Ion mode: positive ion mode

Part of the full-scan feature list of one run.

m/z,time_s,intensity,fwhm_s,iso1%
684.650,936,2.9e1,4,-
638.547,936,1.3e1,4,-
646.619,937,6.2e1,13,-
600.539,937,5.0e1,7,-
506.464,937,4.4e1,14,-
527.527,937,4.1e1,6,-
659.625,937,3.0e1,9,-
117.956,937,2.0e1,2,-
714.656,937,1.7e1,3,-
539.530,937,5.6e1,4,-
551.522,937,4.6e1,6,-
537.512,937,4.5e1,10,-
676.665,937,4.4e1,8,-
692.679,937,3.4e1,5,-
615.572,937,2.7e1,6,-
507.465,937,2.6e1,6,-
707.722,937,1.5e1,8,-
529.449,937,1.3e1,3,-
436.376,937,8.2e0,3,-
508.481,938,6.5e1,16,-
630.592,938,6.1e1,4,58
512.516,938,6.1e1,9,-
586.526,938,5.1e1,7,-
742.712,938,1.4e1,4,-
136.014,938,1.4e1,5,-
647.629,938,3.8e1,5,-
142.989,938,3.5e1,9,-
690.676,938,3.5e1,10,-
530.460,938,2.0e1,5,-
573.506,938,1.9e1,5,-
430.909,938,1.5e1,7,-
483.478,938,1.3e1,7,-
662.648,939,6.5e1,18,-
567.565,939,5.2e1,11,-
528.542,939,3.2e1,8,-
521.476,939,2.3e1,5,-
454.444,939,1.6e1,4,-
488.420,939,1.4e1,4,-
607.582,939,4.6e1,4,-
511.497,939,3.4e1,6,-
243.886,939,3.3e1,5,-
734.713,939,2.0e1,5,-
718.694,939,1.9e1,3,-
585.509,939,1.5e1,3,-
579.563,940,6.0e1,6,-
591.552,940,5.0e1,16,-
619.588,940,3.7e1,4,-
661.439,940,2.2e1,4,-
764.728,940,1.4e1,4,-
124.962,940,1.3e1,4,-
141.982,940,6.3e1,7,-
630.585,940,5.2e1,3,-
145.955,940,4.2e1,5,-
558.510,940,3.4e1,4,-
674.434,940,2.2e1,4,-
551.532,941,5.3e1,5,-
537.518,941,4.6e1,5,-
482.464,941,4.6e1,6,-
555.561,941,4.4e1,9,-
706.713,941,3.5e1,8,-
700.669,941,3.0e1,5,-
626.646,941,2.4e1,3,-
758.727,941,1.6e1,4,-
610.621,941,6.6e1,4,-
553.543,941,5.1e1,6,-
480.446,941,3.4e1,8,-
704.689,941,3.1e1,5,-
679.682,941,2.7e1,6,-
573.389,941,2.4e1,6,-
504.448,941,2.3e1,5,-
507.472,941,2.0e1,3,-
476.431,941,1.0e1,3,-
339.345,942,6.4e1,7,-
532.481,942,4.7e1,6,50
649.643,942,3.2e1,5,-
385.336,942,2.7e1,4,-
714.692,942,2.3e1,5,-
685.628,942,2.3e1,4,-
110.018,942,1.6e1,8,-
520.480,942,6.1e1,14,-
637.631,942,3.5e1,4,-
466.431,942,2.4e1,4,-
413.261,942,2.1e1,3,-
498.493,943,6.4e1,17,-
512.508,943,5.6e1,12,-
600.550,943,4.9e1,4,-
555.565,943,4.5e1,3,-
663.647,943,3.4e1,11,-
672.638,943,4.4e1,4,-
595.585,943,4.3e1,10,-
542.535,943,2.9e1,4,-
639.653,943,2.2e1,5,-
596.610,944,6.4e1,2,-
553.551,944,5.8e1,6,-
512.517,944,5.7e1,4,-
674.645,944,4.8e1,7,-
631.592,944,4.1e1,4,-
651.655,944,3.4e1,7,-
547.492,944,3.2e1,4,-
645.612,944,2.8e1,6,-
